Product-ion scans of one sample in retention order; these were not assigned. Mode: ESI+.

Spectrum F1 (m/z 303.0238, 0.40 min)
87.9833	4
103.0061	39
119.0012	56
120.0026	4
120.9993	3
137.0119	58
138.0131	5
139.0093	4
146.9963	46
155.0226	56
156.0240	6
157.0204	6
165.0067	78
166.0083	7
167.0045	5
183.0177	38
184.0183	5
185.0158	3
225.0101	100
226.0119	13
227.0075	12
243.0215	4
278.9868	3

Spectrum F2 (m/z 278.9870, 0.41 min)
108.9632	7
126.9740	6
153.0116	6
155.0243	18
162.9936	53
163.9998	6
182.9651	7
183.9733	6
190.9885	8
192.9942	5
218.9832	100
219.9855	19
220.9782	8
278.9869	24

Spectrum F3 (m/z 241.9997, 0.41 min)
84.9603	8
126.9735	9
135.0013	4
137.0126	3
138.9914	3
144.9853	5
153.0088	15
155.0112	4
162.9727	3
162.9937	39
163.9965	6
164.9920	6
182.9653	4
190.9900	9
200.9723	7
218.9831	100
219.9853	18
220.9819	17

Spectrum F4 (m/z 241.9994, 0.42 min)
108.9599	4
116.9881	3
123.0154	3
126.9730	6
135.0004	9
144.9838	5
153.0089	24
155.0070	5
162.9729	3
162.9932	32
163.9936	5
164.9923	7
182.9641	4
190.9906	7
200.9719	9
218.9829	100
219.9829	23
220.9829	15

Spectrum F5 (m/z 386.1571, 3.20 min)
93.0699	5
107.0489	3
121.0649	100
122.0671	6
138.0909	7
180.1021	47
234.0207	3
251.0356	4
252.0315	24

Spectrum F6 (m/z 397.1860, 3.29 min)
69.0702	3
95.0856	15
198.9702	10
205.0508	6
206.9944	8
211.1306	6
229.1430	11
238.0921	3
247.0973	27
256.1028	100
257.1044	8
265.1071	12
283.0623	6
301.0725	9

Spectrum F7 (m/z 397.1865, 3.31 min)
95.0855	26
198.9700	5
205.0508	7
206.9958	5
211.1335	6
214.0554	4
229.1430	8
238.0923	5
247.0977	23
256.1031	100
257.1016	11
265.1105	5
283.0632	6
301.0730	8

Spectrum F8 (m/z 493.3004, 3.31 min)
95.0857	24
193.1225	3
211.1323	14
229.1433	100
230.1458	8

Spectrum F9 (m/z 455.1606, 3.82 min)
119.0527	46
124.0763	7
142.0876	9
147.0477	100
148.0499	7
152.0710	4
166.0288	6
170.0805	4
188.0689	4
206.0866	18
216.0661	7
222.0903	4
234.0797	77
235.0814	5
236.0727	5
437.1512	8

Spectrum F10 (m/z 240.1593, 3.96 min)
83.0477	3
111.0805	6
154.0654	45
155.0620	11
156.1026	7
181.0764	100
182.0786	6
198.1044	5

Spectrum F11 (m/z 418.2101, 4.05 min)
109.1017	13
141.9993	3
161.0714	5
198.9683	6
206.9942	4
243.1586	9
261.1116	9
270.1179	100
271.1190	10
272.1155	3
279.1244	3
315.0871	5

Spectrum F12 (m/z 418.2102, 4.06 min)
109.1010	15
163.0033	5
198.9708	8
206.9951	5
212.0586	9
221.0632	4
225.1482	3
243.1589	7
261.1126	7
269.1200	5
270.1186	100
271.1193	15
279.1229	7
297.0802	4
315.0902	4

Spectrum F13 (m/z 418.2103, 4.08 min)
109.1008	15
141.9977	3
163.0031	3
188.9852	3
198.9699	5
212.0594	5
221.0643	4
225.1500	4
243.1601	8
261.1129	6
270.1182	100
271.1185	13
297.0793	3
315.0919	6

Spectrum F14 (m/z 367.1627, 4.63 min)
60.0444	8
90.9952	6
102.0914	75
130.0861	12
158.0815	15
210.0885	100
212.0875	25
224.0558	6
279.1103	5

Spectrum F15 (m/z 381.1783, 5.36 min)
60.0442	4
116.1068	50
130.0862	8
158.0810	11
224.1041	100
225.1075	6
226.1014	23
311.1357	3
363.1679	4

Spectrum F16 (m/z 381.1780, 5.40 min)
60.0447	5
116.1069	43
117.1101	4
130.0854	11
158.0811	13
224.1044	100
225.1080	6
226.1015	19
311.1350	3
363.1687	5

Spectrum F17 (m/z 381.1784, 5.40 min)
60.0447	7
81.0701	4
98.0961	3
109.0061	4
112.0671	3
116.1075	42
123.0543	4
130.0868	9
158.0821	21
224.1047	100
225.1090	7
226.1017	28
363.1705	6

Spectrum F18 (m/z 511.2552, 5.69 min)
100.0395	3
156.1014	3
168.0689	7
169.0758	52
170.0791	3
182.0835	4
241.0973	11
511.2545	100

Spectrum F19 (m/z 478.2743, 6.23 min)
109.1012	7
112.0749	3
144.1385	42
186.0199	5
195.1490	4
204.0329	5
297.1259	4
301.2123	4
325.1190	4
327.6725	17
328.1706	100
328.6744	30
329.1720	15
355.1295	4

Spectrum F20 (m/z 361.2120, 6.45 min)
95.0514	2
102.0916	2
108.0824	2
135.0917	2
136.0994	2
137.1086	11
156.1024	4
179.0830	2
189.1352	2
193.0956	2
194.1071	2
233.1306	4
249.1604	12
324.2399	2
361.2119	100

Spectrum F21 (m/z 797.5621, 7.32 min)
100.0756	39
139.1115	14
156.1383	75
157.1422	4
170.1536	4
225.1603	8
226.1447	6
363.2636	23
365.2794	4
381.2743	100
382.2773	16
399.2852	54
400.2881	9
401.2993	6

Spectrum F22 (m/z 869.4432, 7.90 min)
166.0261	32
168.0231	9
186.0671	4
196.1326	13
205.0621	14
214.1430	9
222.0885	47
223.0919	4
224.0855	12
291.1096	9
417.2139	42
418.2166	9
419.2117	12
435.2245	100
436.2278	22
437.2225	28
438.2253	5

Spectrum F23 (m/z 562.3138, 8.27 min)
86.0964	4
116.1067	12
154.1226	10
160.0424	3
178.0533	5
335.1626	100
336.1661	11
544.3035	3

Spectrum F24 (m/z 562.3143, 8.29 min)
86.0969	4
116.1067	11
130.0500	3
154.1228	12
178.0533	4
335.1630	100
336.1664	11

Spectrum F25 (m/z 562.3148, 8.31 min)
86.0962	5
116.1065	12
130.0499	3
154.1224	11
160.0423	4
178.0531	5
335.1624	100
336.1656	11

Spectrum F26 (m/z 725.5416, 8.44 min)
102.0908	34
123.1168	4
128.1070	5
158.1539	4
196.1321	8
209.1646	4
214.1424	5
335.2679	71
336.2715	9
353.2785	63
354.2813	10
355.2577	9
371.2891	100
372.2915	16

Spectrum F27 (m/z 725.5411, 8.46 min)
88.0752	12
102.0911	10
142.1215	6
144.1370	8
158.1531	4
195.1478	5
196.1337	3
210.1485	4
228.1580	3
335.2681	68
336.2719	9
353.2791	55
354.2823	9
355.2574	14
371.2889	100
372.2923	12

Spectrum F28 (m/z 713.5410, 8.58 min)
144.1377	100
145.1408	10
186.1478	3
213.1584	3
214.1427	7
231.1689	5
339.2627	9
357.2735	63
358.2766	15

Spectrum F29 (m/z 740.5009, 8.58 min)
114.0546	4
144.1377	100
145.1410	5
214.1429	5
339.2624	10
357.2733	44
358.2767	7
365.2410	4
383.2525	14
383.7332	12
384.2335	40
384.7339	16
385.2332	24
385.7343	9
386.2319	9
562.3669	3

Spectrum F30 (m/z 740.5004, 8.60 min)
144.1376	100
145.1422	7
153.0912	5
156.1383	6
186.1488	5
214.1432	19
231.1688	17
335.2669	3
337.2821	7
357.2734	62
358.2757	9
383.2545	6
383.2891	5
384.2328	4

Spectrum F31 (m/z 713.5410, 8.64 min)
144.1379	100
145.1409	8
214.1424	6
231.1691	4
339.2629	6
357.2735	56
358.2768	13

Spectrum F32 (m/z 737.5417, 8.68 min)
100.0753	55
139.1114	22
156.1378	71
157.1410	5
186.1481	3
196.1323	9
214.1430	8
225.1588	7
337.2839	4
351.2631	34
352.2668	5
369.2738	100
370.2772	23

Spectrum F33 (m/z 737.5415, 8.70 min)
98.0597	10
100.0753	48
139.1114	13
142.1221	6
154.1220	19
156.1377	64
157.1415	4
196.1327	7
214.1426	6
225.1593	5
337.2834	4
351.2627	24
352.2664	3
367.2585	15
368.2586	3
369.2734	100
370.2768	18

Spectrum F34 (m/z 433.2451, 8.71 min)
60.0438	4
81.0696	14
93.0097	14
96.0446	4
97.0640	6
114.0905	4
122.0360	4
123.1165	31
150.0309	100
152.0283	18
152.1066	17
188.0836	13
189.0665	20
190.0797	4
191.0661	4
200.1657	4
206.0932	63
207.0968	4
208.0901	13
210.1479	23
221.1268	3
228.1585	13
275.1151	14
415.2344	35
416.2370	6
417.2347	8

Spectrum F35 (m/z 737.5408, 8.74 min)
86.0596	10
100.0752	42
125.0960	3
139.1113	15
142.1219	19
156.1377	58
157.1411	3
196.1325	6
214.1427	4
225.1591	4
337.2841	5
351.2629	30
352.2673	4
369.2738	100
370.2767	22

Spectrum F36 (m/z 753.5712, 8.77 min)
102.0909	29
123.1167	5
142.1220	5
158.1542	5
210.1481	9
228.1587	5
349.2835	66
350.2858	12
367.2941	56
368.2974	10
369.2733	13
385.3045	100
386.3077	17

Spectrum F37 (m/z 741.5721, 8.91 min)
144.1379	100
145.1411	9
158.1534	10
228.1584	7
231.1693	5
353.2788	10
371.2893	68
372.2925	17

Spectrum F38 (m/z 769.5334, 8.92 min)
123.1168	3
144.1375	100
145.1415	5
158.1531	16
228.1587	8
353.2787	14
371.2888	46
372.2921	9
389.2444	4
393.2708	5
395.1973	3
397.1972	3
397.7492	29
398.2484	73
398.7500	27
399.2484	78
399.7496	30
400.2466	29
400.7485	10
401.2443	4
403.2538	4
583.3882	7
583.8904	5
584.3896	5

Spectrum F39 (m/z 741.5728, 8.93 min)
144.1379	100
145.1410	8
158.1534	31
228.1584	5
231.1691	4
353.2787	9
371.2895	74
372.2925	17

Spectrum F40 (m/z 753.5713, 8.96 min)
98.0595	15
114.0907	18
137.0957	4
144.1377	100
145.1410	6
153.1271	5
154.1221	27
156.1377	3
158.1536	5
170.1532	19
228.1585	6
353.2798	4
363.2641	4
365.2780	8
371.2888	60
372.2918	12
381.2728	26
382.2762	6
383.2883	40
384.2916	7

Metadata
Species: Streptomyces coelicolor
Mass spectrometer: ESI-qQTOF Impact II
Run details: extract: ethyl acetate crude extract; method: positive mode LC-MS/MS; strain: M1146-epn/tmc; medium: A1 medium; genotype: heterologous expression of epn/tmc cluster
Data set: Streptomyces sp. BRA-346 HeterologousExpression
Repository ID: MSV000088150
